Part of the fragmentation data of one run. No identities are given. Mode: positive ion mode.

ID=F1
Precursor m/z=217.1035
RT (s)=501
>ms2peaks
131.000 <14> | 133.928 <6> | 147.002 <6>
151.929 <14> | 157.024 <9> | 174.951 <6>
177.000 <8> | 178.005 <11> | 195.019 <14>
217.104 <100>

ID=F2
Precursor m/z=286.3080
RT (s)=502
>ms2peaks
85.101 <6> | 154.127 <4> | 158.981 <7>
226.890 <6> | 256.968 <6> | 257.237 <4>
275.261 <6> | 286.308 <100>

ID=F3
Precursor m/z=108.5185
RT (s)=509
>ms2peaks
84.017 <43> | 87.008 <43> | 96.012 <100>
106.012 <39> | 106.028 <22>

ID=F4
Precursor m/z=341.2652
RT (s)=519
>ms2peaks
86.099 <5> | 88.040 <5> | 109.101 <4>
182.995 <6> | 184.074 <22> | 185.019 <7>
221.890 <4> | 228.977 <5> | 261.225 <5>
264.266 <7> | 281.292 <4> | 282.273 <5>
303.145 <5> | 323.218 <4> | 332.215 <4>
339.189 <4> | 339.226 <5> | 341.265 <100>

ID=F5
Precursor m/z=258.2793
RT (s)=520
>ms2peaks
99.117 <8> | 122.011 <7> | 131.002 <12>
141.003 <7> | 147.026 <8> | 149.016 <16>
166.981 <8> | 167.021 <6> | 177.013 <7>
179.083 <7> | 184.988 <8> | 212.933 <10>
217.106 <10> | 218.129 <11> | 223.048 <15>
258.279 <100>

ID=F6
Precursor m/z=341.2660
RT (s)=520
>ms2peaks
101.060 <7> | 126.023 <8> | 135.111 <7>
170.004 <7> | 170.976 <5> | 184.048 <4>
184.073 <13> | 236.152 <6> | 244.947 <6>
257.273 <4> | 264.271 <9> | 294.000 <5>
294.962 <5> | 301.138 <5> | 315.978 <7>
321.198 <5> | 339.247 <4> | 341.267 <100>

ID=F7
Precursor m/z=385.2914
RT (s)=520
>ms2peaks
167.063 <5> | 206.126 <4> | 224.978 <5>
225.217 <3> | 244.128 <5> | 276.942 <6>
282.040 <5> | 308.700 <6> | 316.923 <3>
317.160 <3> | 327.191 <3> | 327.276 <3>
335.159 <4> | 337.198 <5> | 353.227 <3>
364.239 <4> | 372.278 <4> | 385.288 <100>

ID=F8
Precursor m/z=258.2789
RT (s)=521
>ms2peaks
130.998 <12> | 149.011 <9> | 166.973 <6>
167.019 <6> | 184.988 <25> | 194.988 <7>
201.051 <6> | 212.992 <6> | 216.046 <4>
223.048 <13> | 248.225 <6> | 254.195 <9>
258.279 <100>

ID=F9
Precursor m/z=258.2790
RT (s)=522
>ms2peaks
83.087 <7> | 90.067 <7> | 119.020 <4>
131.000 <33> | 149.013 <23> | 184.989 <6>
202.998 <14> | 212.153 <6> | 215.134 <9>
223.048 <10> | 224.053 <5> | 234.983 <11>
240.089 <10> | 256.251 <5> | 258.279 <100>

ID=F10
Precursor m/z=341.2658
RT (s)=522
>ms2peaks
101.025 <11> | 103.094 <13> | 110.077 <9>
184.072 <9> | 208.058 <13> | 209.028 <10>
222.190 <6> | 225.121 <9> | 232.968 <9>
250.803 <7> | 264.276 <8> | 300.004 <4>
301.145 <7> | 305.286 <7> | 314.256 <8>
316.098 <7> | 339.279 <5> | 341.264 <100>

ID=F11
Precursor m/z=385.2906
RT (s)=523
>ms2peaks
170.975 <8> | 229.152 <7> | 240.104 <5>
252.968 <6> | 276.043 <10> | 303.034 <5>
320.984 <8> | 322.033 <9> | 324.939 <10>
336.073 <8> | 343.252 <6> | 356.132 <7>
363.124 <5> | 372.780 <9> | 373.229 <6>
381.786 <9> | 382.742 <9> | 385.293 <100>

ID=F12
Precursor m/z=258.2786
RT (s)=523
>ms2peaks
84.959 <12> | 85.101 <7> | 86.106 <8>
123.116 <6> | 151.007 <7> | 166.980 <7>
167.022 <7> | 177.021 <10> | 185.030 <8>
186.991 <6> | 188.148 <7> | 203.001 <6>
223.053 <7> | 224.049 <7> | 228.954 <8>
239.166 <13> | 254.936 <9> | 258.277 <100>

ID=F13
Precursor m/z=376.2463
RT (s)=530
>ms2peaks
79.057 <6> | 85.099 <7> | 126.030 <8>
136.949 <6> | 202.085 <7> | 204.051 <6>
215.094 <6> | 254.802 <8> | 293.179 <6>
303.186 <6> | 308.958 <6> | 313.204 <7>
329.179 <9> | 331.673 <6> | 340.022 <9>
357.295 <6> | 374.319 <6> | 376.246 <100>

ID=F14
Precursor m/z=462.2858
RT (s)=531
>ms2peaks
85.033 <11> | 95.086 <10> | 216.979 <11>
221.144 <14> | 252.934 <10> | 263.065 <10>
264.077 <12> | 318.941 <13> | 335.008 <11>
362.043 <16> | 362.762 <13> | 417.775 <12>
418.750 <19> | 418.956 <15> | 426.087 <10>
441.822 <10> | 459.476 <13> | 462.280 <100>

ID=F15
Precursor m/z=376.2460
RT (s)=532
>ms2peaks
182.111 <4> | 195.127 <4> | 204.102 <4>
213.001 <4> | 213.140 <4> | 215.004 <4>
221.150 <3> | 246.103 <2> | 247.173 <5>
264.122 <13> | 266.914 <6> | 278.213 <4>
324.100 <9> | 352.888 <4> | 353.196 <3>
374.370 <3> | 376.246 <100>

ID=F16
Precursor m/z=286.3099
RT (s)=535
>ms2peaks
184.163 <2> | 184.950 <3> | 187.110 <2>
187.168 <3> | 206.883 <4> | 210.017 <3>
213.161 <2> | 284.177 <2> | 284.327 <15>
286.309 <100>

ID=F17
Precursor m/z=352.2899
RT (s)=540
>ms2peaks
81.075 <17> | 85.102 <12> | 123.108 <15>
139.115 <13> | 184.074 <100> | 195.119 <12>
230.141 <12> | 239.246 <13> | 256.257 <15>
264.266 <75> | 265.279 <14> | 295.219 <16>
322.763 <11> | 343.283 <30> | 344.285 <29>
350.206 <16> | 350.675 <24> | 352.285 <12>

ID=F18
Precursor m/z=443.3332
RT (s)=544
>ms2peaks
153.129 <5> | 183.975 <6> | 197.071 <4>
244.948 <4> | 264.128 <4> | 302.903 <3>
339.209 <8> | 352.699 <4> | 370.927 <4>
383.682 <4> | 394.972 <4> | 421.323 <14>
426.280 <6> | 429.817 <5> | 441.285 <4>
441.393 <3> | 441.810 <6> | 443.334 <100>

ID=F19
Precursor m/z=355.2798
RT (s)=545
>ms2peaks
79.057 <7> | 85.103 <10> | 97.086 <11>
124.999 <35> | 126.133 <9> | 152.083 <9>
184.075 <42> | 198.131 <8> | 207.005 <11>
218.999 <8> | 239.235 <9> | 245.232 <8>
248.153 <9> | 258.895 <9> | 262.225 <9>
265.251 <9> | 283.274 <8> | 355.282 <100>

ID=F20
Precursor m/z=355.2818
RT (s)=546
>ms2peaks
184.073 <20> | 186.074 <4> | 198.951 <5>
204.930 <6> | 245.226 <5> | 247.242 <8>
264.266 <7> | 265.264 <10> | 266.263 <4>
278.141 <4> | 296.900 <5> | 313.110 <5>
331.307 <10> | 332.317 <8> | 337.262 <5>
344.287 <10> | 349.309 <4> | 355.282 <100>

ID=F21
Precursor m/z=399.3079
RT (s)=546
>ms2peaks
123.121 <8> | 135.002 <5> | 136.006 <6>
217.107 <6> | 228.968 <6> | 255.015 <7>
256.012 <7> | 266.175 <6> | 297.068 <6>
302.158 <6> | 320.965 <5> | 335.181 <6>
366.251 <7> | 379.747 <8> | 381.059 <6>
388.254 <10> | 397.750 <6> | 399.309 <100>

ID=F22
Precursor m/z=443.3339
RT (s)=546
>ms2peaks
210.967 <6> | 218.024 <6> | 228.976 <6>
285.049 <6> | 321.224 <5> | 332.132 <11>
334.068 <9> | 339.225 <11> | 355.680 <6>
361.172 <9> | 369.208 <9> | 373.210 <5>
378.270 <6> | 395.275 <5> | 395.749 <5>
421.779 <6> | 441.809 <6> | 443.331 <100>

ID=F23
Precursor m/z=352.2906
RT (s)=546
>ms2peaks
85.100 <9> | 86.099 <11> | 95.085 <19>
108.989 <9> | 124.997 <8> | 181.002 <14>
184.035 <9> | 184.072 <100> | 192.959 <8>
225.120 <8> | 263.165 <10> | 264.269 <44>
283.910 <7> | 301.243 <13> | 308.944 <10>
322.256 <10> | 343.277 <14> | 350.260 <16>

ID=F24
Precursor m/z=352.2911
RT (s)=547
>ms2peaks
77.002 <11> | 87.094 <12> | 93.068 <12>
97.106 <9> | 140.139 <9> | 177.008 <9>
184.041 <11> | 184.072 <100> | 185.081 <10>
225.185 <12> | 264.270 <61> | 301.211 <9>
330.884 <8> | 331.324 <10> | 335.161 <11>
339.203 <8> | 343.269 <8> | 343.789 <22>

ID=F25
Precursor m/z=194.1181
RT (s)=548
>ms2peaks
81.037 <9> | 135.044 <54> | 194.115 <100>

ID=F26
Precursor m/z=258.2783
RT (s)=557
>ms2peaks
131.004 <15> | 137.986 <7> | 149.011 <20>
182.006 <5> | 208.051 <7> | 215.006 <8>
223.050 <7> | 235.996 <4> | 241.059 <9>
256.259 <20> | 258.277 <100>

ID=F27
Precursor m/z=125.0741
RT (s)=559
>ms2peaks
84.082 <28> | 84.963 <27> | 108.043 <15>
125.074 <100>

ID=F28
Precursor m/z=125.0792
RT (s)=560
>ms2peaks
84.960 <42> | 88.024 <16> | 102.953 <15>
115.969 <15> | 125.082 <100>

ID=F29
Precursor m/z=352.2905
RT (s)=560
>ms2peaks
83.067 <11> | 161.020 <12> | 177.149 <8>
184.074 <100> | 186.078 <7> | 189.033 <8>
247.876 <8> | 250.075 <8> | 261.942 <10>
263.198 <9> | 264.269 <46> | 282.276 <7>
293.145 <18> | 308.248 <12> | 308.942 <7>
313.946 <7> | 330.095 <19> | 334.268 <7>

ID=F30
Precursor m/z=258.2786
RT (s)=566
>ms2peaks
80.943 <9> | 99.116 <7> | 123.041 <10>
131.004 <16> | 149.015 <11> | 167.025 <6>
182.935 <7> | 191.951 <8> | 216.022 <6>
238.168 <11> | 245.051 <8> | 256.263 <5>
258.277 <100>

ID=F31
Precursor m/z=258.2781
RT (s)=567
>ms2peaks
76.955 <5> | 80.930 <7> | 128.157 <7>
131.003 <6> | 139.018 <5> | 167.019 <6>
179.983 <5> | 184.980 <3> | 223.045 <14>
239.106 <8> | 258.280 <100>

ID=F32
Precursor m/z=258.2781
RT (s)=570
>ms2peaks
192.014 <14> | 195.136 <8> | 223.015 <8>
223.050 <20> | 254.160 <9> | 256.260 <11>
258.279 <100>

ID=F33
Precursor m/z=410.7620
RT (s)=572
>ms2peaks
86.096 <14> | 249.238 <13> | 300.172 <14>
314.722 <14> | 316.184 <12> | 343.195 <100>
344.190 <18> | 361.196 <34> | 362.211 <24>
371.269 <86> | 371.769 <21> | 372.273 <21>
372.417 <16> | 372.767 <17> | 380.272 <26>
380.775 <16> | 381.283 <20> | 410.758 <88>

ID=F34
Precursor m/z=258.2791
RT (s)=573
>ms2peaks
131.009 <10> | 154.936 <7> | 184.985 <8>
194.973 <9> | 223.048 <12> | 256.243 <6>
258.280 <100>

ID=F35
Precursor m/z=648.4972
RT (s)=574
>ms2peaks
95.087 <15> | 136.116 <12> | 159.145 <16>
229.027 <10> | 267.284 <10> | 285.241 <100>
286.241 <44> | 290.984 <10> | 364.267 <38>
378.273 <11> | 408.245 <22> | 507.473 <46>
562.763 <11> | 572.281 <10> | 578.056 <10>
584.364 <12> | 646.351 <13> | 648.507 <79>

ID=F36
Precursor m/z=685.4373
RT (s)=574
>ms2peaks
164.012 <4> | 184.074 <7> | 212.134 <4>
223.164 <6> | 281.281 <4> | 284.198 <7>
299.263 <5> | 312.002 <4> | 320.764 <5>
423.045 <4> | 472.987 <5> | 489.218 <4>
573.679 <5> | 642.418 <4> | 647.985 <5>
655.858 <5> | 683.812 <5> | 685.438 <100>

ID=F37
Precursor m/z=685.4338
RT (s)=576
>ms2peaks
184.075 <15> | 195.000 <5> | 256.271 <4>
266.281 <7> | 294.173 <5> | 313.274 <8>
332.264 <5> | 371.266 <5> | 380.137 <4>
381.264 <4> | 468.264 <4> | 478.255 <5>
573.855 <5> | 582.391 <5> | 600.866 <6>
616.335 <5> | 682.590 <6> | 685.435 <100>

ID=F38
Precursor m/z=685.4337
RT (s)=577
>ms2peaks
184.072 <17> | 199.179 <4> | 232.099 <4>
240.031 <4> | 241.875 <4> | 252.127 <4>
264.278 <4> | 303.100 <7> | 350.219 <4>
402.206 <4> | 446.749 <5> | 521.914 <5>
557.744 <4> | 637.915 <4> | 665.464 <5>
682.678 <4> | 683.633 <4> | 685.437 <100>

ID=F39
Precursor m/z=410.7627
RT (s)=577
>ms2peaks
125.000 <33> | 136.929 <19> | 166.044 <19>
168.046 <25> | 206.052 <18> | 337.197 <27>
343.194 <83> | 344.201 <70> | 345.196 <24>
356.230 <27> | 361.207 <44> | 362.212 <31>
362.255 <19> | 371.260 <93> | 371.763 <34>
380.270 <40> | 381.273 <19> | 410.762 <100>

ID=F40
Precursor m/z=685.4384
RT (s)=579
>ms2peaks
120.084 <5> | 134.021 <5> | 147.060 <7>
167.002 <5> | 325.141 <5> | 382.400 <6>
387.167 <5> | 421.236 <6> | 506.748 <8>
519.520 <7> | 530.989 <6> | 603.783 <5>
660.105 <5> | 664.984 <7> | 665.638 <6>
681.297 <5> | 683.382 <7> | 685.434 <100>

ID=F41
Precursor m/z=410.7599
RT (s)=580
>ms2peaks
163.014 <27> | 185.089 <14> | 195.121 <17>
247.047 <14> | 331.195 <18> | 343.195 <100>
344.195 <36> | 361.203 <47> | 371.264 <67>
371.755 <16> | 372.274 <30> | 380.238 <14>
380.275 <28> | 380.778 <27> | 389.257 <13>
403.989 <15> | 408.273 <13> | 410.758 <59>

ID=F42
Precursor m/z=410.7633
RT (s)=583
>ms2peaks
163.019 <23> | 184.076 <14> | 226.942 <14>
248.150 <15> | 308.920 <18> | 343.192 <100>
344.199 <20> | 361.203 <76> | 362.208 <34>
362.260 <18> | 371.232 <14> | 371.765 <46>
380.266 <16> | 380.769 <25> | 381.272 <15>
389.723 <15> | 391.346 <20> | 410.764 <99>

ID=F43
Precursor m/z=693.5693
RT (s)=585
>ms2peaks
125.000 <4> | 184.074 <20> | 237.941 <4>
266.252 <4> | 312.244 <4> | 315.387 <5>
353.263 <5> | 363.293 <5> | 364.076 <4>
367.317 <5> | 404.070 <4> | 439.333 <4>
506.290 <4> | 548.892 <4> | 675.899 <5>
690.546 <6> | 691.550 <4> | 693.564 <100>

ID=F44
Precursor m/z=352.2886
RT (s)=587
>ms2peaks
79.057 <12> | 85.103 <10> | 86.100 <16>
124.999 <11> | 163.146 <11> | 184.009 <12>
184.072 <100> | 185.071 <23> | 239.236 <38>
240.240 <17> | 264.266 <88> | 267.086 <10>
285.275 <18> | 287.222 <15> | 334.283 <12>
343.793 <28> | 344.287 <13> | 350.178 <10>

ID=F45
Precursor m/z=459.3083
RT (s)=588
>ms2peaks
79.009 <5> | 136.936 <6> | 184.069 <11>
196.950 <5> | 277.072 <6> | 343.189 <10>
396.729 <5> | 404.291 <6> | 406.288 <5>
410.760 <30> | 411.268 <15> | 414.256 <5>
418.749 <7> | 421.805 <6> | 424.749 <5>
442.332 <8> | 457.350 <59> | 459.306 <100>

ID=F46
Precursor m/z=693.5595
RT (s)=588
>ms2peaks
184.073 <25> | 185.076 <6> | 413.135 <8>
439.202 <7> | 478.328 <6> | 550.434 <8>
551.504 <7> | 552.502 <7> | 563.276 <5>
589.397 <5> | 650.707 <8> | 679.609 <5>
682.414 <6> | 690.546 <13> | 690.972 <7>
691.447 <11> | 691.560 <8> | 693.563 <100>

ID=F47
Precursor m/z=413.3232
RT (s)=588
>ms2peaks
125.005 <7> | 163.017 <15> | 252.149 <6>
313.206 <9> | 319.692 <6> | 331.219 <8>
343.196 <34> | 344.201 <17> | 356.733 <6>
361.175 <8> | 361.209 <15> | 362.204 <12>
362.260 <9> | 371.258 <8> | 371.758 <10>
372.275 <9> | 410.760 <11> | 413.326 <100>

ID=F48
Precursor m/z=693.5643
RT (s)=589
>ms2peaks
101.073 <3> | 184.072 <16> | 285.251 <3>
337.228 <4> | 483.414 <3> | 509.459 <3>
532.261 <4> | 550.413 <3> | 550.913 <3>
552.515 <3> | 585.955 <3> | 601.521 <4>
656.984 <4> | 690.544 <5> | 691.471 <4>
691.512 <3> | 691.551 <4> | 693.566 <100>

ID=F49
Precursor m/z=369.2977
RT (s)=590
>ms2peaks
103.087 <3> | 131.001 <4> | 136.930 <4>
160.977 <3> | 190.087 <4> | 198.950 <3>
203.071 <6> | 237.989 <3> | 252.081 <3>
252.871 <3> | 253.146 <4> | 263.013 <4>
277.752 <5> | 325.979 <4> | 343.160 <3>
350.300 <4> | 367.169 <4> | 369.297 <100>

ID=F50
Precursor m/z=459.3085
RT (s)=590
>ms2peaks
260.248 <5> | 313.203 <4> | 319.108 <3>
331.217 <5> | 343.197 <12> | 344.195 <4>
357.272 <3> | 361.204 <10> | 401.285 <4>
410.760 <32> | 411.273 <8> | 411.768 <8>
413.746 <4> | 418.755 <4> | 441.950 <5>
457.302 <7> | 457.353 <21> | 459.307 <100>

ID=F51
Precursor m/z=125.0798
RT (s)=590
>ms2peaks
78.039 <40> | 84.963 <49> | 115.966 <100>
120.988 <47>

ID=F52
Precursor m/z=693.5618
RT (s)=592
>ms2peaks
125.003 <3> | 132.099 <3> | 184.073 <10>
353.262 <4> | 367.326 <3> | 372.773 <3>
380.006 <3> | 385.219 <3> | 550.414 <3>
586.404 <3> | 690.044 <3> | 690.462 <4>
690.536 <3> | 691.473 <8> | 691.526 <3>
691.590 <3> | 691.883 <3> | 693.567 <100>

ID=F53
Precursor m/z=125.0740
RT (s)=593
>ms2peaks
102.971 <100> | 109.030 <41> | 114.966 <46>

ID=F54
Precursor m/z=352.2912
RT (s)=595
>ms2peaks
77.008 <6> | 86.098 <7> | 104.109 <5>
105.960 <6> | 123.118 <4> | 184.073 <100>
186.077 <5> | 200.164 <7> | 227.200 <6>
234.185 <10> | 239.247 <5> | 264.267 <31>
265.268 <10> | 293.053 <4> | 305.122 <6>
319.312 <8> | 343.277 <10> | 344.296 <7>

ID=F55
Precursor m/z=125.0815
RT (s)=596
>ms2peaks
84.963 <22> | 102.969 <78> | 116.969 <16>
125.085 <100>

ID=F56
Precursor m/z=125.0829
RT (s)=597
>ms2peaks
78.036 <100> | 101.911 <80> | 115.963 <73>
116.966 <80>

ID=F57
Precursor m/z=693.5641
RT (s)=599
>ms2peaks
86.100 <3> | 97.106 <3> | 111.121 <4>
171.146 <2> | 184.071 <7> | 261.231 <4>
340.223 <3> | 343.191 <4> | 353.268 <5>
398.223 <3> | 444.995 <3> | 551.498 <11>
646.096 <3> | 690.543 <6> | 690.631 <3>
691.554 <3> | 691.906 <3> | 693.564 <100>

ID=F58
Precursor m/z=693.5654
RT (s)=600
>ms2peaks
138.006 <3> | 162.947 <3> | 166.062 <4>
184.069 <10> | 185.091 <3> | 255.168 <2>
264.277 <3> | 300.272 <3> | 344.201 <3>
353.264 <3> | 510.454 <2> | 549.493 <3>
551.507 <10> | 568.576 <3> | 690.555 <3>
691.294 <2> | 691.459 <5> | 693.562 <100>

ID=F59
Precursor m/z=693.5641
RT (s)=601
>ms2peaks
101.070 <2> | 110.107 <3> | 184.074 <15>
235.113 <3> | 242.155 <3> | 336.853 <3>
353.266 <2> | 371.259 <2> | 427.187 <2>
481.844 <2> | 521.666 <3> | 551.498 <5>
551.530 <2> | 552.470 <2> | 635.300 <4>
690.549 <5> | 691.562 <5> | 693.563 <100>

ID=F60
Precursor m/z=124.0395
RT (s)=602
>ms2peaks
116.979 <5> | 124.040 <100>

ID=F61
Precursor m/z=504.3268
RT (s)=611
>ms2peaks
75.028 <5> | 135.115 <5> | 179.094 <4>
191.117 <4> | 252.122 <7> | 254.135 <13>
264.268 <6> | 343.196 <5> | 381.321 <5>
410.760 <21> | 418.761 <4> | 444.311 <9>
445.315 <4> | 460.737 <5> | 467.345 <6>
478.338 <10> | 502.316 <15> | 504.327 <100>

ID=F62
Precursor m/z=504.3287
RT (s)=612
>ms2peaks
87.047 <4> | 124.999 <5> | 155.002 <4>
193.888 <6> | 210.109 <7> | 343.191 <8>
361.213 <5> | 392.202 <9> | 392.233 <4>
396.251 <5> | 398.276 <7> | 410.772 <6>
444.100 <5> | 444.314 <11> | 445.319 <5>
479.336 <5> | 484.158 <5> | 504.329 <100>

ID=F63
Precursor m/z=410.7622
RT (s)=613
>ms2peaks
86.098 <14> | 116.096 <11> | 162.994 <8>
163.017 <18> | 180.959 <8> | 250.175 <8>
264.260 <11> | 331.216 <31> | 342.699 <9>
343.109 <11> | 343.193 <100> | 344.203 <16>
361.204 <44> | 371.264 <16> | 372.766 <16>
380.803 <10> | 390.726 <10> | 410.765 <74>

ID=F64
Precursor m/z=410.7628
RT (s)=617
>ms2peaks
124.992 <10> | 140.984 <14> | 157.096 <12>
166.936 <11> | 172.952 <10> | 187.011 <10>
192.172 <10> | 198.970 <16> | 231.931 <12>
343.196 <100> | 344.204 <28> | 360.203 <10>
361.202 <40> | 368.193 <10> | 371.280 <24>
389.716 <12> | 409.250 <10> | 410.761 <38>

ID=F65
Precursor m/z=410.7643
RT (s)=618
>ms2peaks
81.022 <8> | 86.094 <15> | 87.102 <8>
136.933 <7> | 171.030 <8> | 267.088 <8>
291.063 <7> | 307.114 <7> | 343.194 <100>
344.193 <47> | 344.268 <10> | 351.746 <10>
361.197 <26> | 362.205 <14> | 362.257 <19>
363.213 <12> | 371.768 <8> | 410.760 <38>

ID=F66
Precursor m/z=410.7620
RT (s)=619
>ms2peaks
98.988 <13> | 165.059 <11> | 198.967 <11>
216.971 <11> | 261.162 <11> | 317.184 <10>
335.198 <11> | 343.139 <10> | 343.194 <100>
344.196 <36> | 361.202 <56> | 362.207 <30>
371.275 <23> | 381.272 <15> | 390.260 <21>
391.332 <15> | 400.765 <13> | 410.764 <68>

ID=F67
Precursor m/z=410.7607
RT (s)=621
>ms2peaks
86.099 <13> | 136.935 <11> | 163.018 <22>
184.073 <8> | 198.959 <13> | 216.066 <11>
229.939 <9> | 337.197 <8> | 341.337 <8>
343.191 <100> | 344.207 <8> | 347.205 <9>
357.264 <9> | 361.203 <14> | 361.239 <11>
362.212 <15> | 381.282 <9> | 410.763 <42>

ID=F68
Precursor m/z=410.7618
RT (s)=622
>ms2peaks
86.097 <16> | 137.127 <9> | 181.027 <12>
248.147 <9> | 250.927 <9> | 261.154 <9>
264.262 <12> | 278.058 <9> | 280.245 <9>
339.770 <9> | 343.190 <100> | 361.204 <57>
362.213 <11> | 371.262 <30> | 372.277 <15>
381.280 <19> | 389.725 <9> | 410.765 <30>

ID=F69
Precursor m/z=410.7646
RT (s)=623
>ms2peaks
86.097 <8> | 95.052 <9> | 111.988 <15>
136.996 <13> | 163.013 <17> | 184.074 <12>
192.922 <9> | 244.108 <8> | 246.096 <11>
313.204 <8> | 342.410 <9> | 343.196 <100>
344.200 <19> | 345.175 <8> | 361.204 <36>
363.211 <8> | 372.376 <8> | 376.299 <10>

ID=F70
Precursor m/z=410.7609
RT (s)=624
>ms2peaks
105.047 <12> | 125.000 <10> | 127.122 <16>
149.095 <12> | 163.017 <28> | 169.000 <12>
184.067 <14> | 207.051 <10> | 235.124 <11>
245.159 <12> | 252.148 <12> | 255.126 <9>
323.224 <10> | 343.128 <10> | 343.192 <100>
344.199 <30> | 361.206 <51> | 390.738 <13>

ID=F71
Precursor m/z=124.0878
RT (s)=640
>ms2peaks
123.055 <5> | 123.094 <13> | 123.115 <4>
124.040 <94> | 124.087 <100>

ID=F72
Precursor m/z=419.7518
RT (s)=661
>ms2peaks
109.071 <31> | 125.005 <43> | 128.987 <36>
144.996 <38> | 165.031 <42> | 177.001 <36>
181.032 <35> | 184.073 <62> | 189.008 <33>
191.006 <35> | 209.082 <50> | 242.054 <32>
243.084 <41> | 262.079 <36> | 353.677 <42>
358.167 <100> | 361.167 <94> | 366.293 <33>

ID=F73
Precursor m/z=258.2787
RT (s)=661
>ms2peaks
165.073 <13> | 233.897 <15> | 251.903 <8>
258.276 <100>

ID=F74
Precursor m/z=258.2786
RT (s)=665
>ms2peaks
215.100 <5> | 233.893 <5> | 235.878 <8>
253.904 <10> | 258.279 <100>

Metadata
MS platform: maXis
Sample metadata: run type: blank
Project: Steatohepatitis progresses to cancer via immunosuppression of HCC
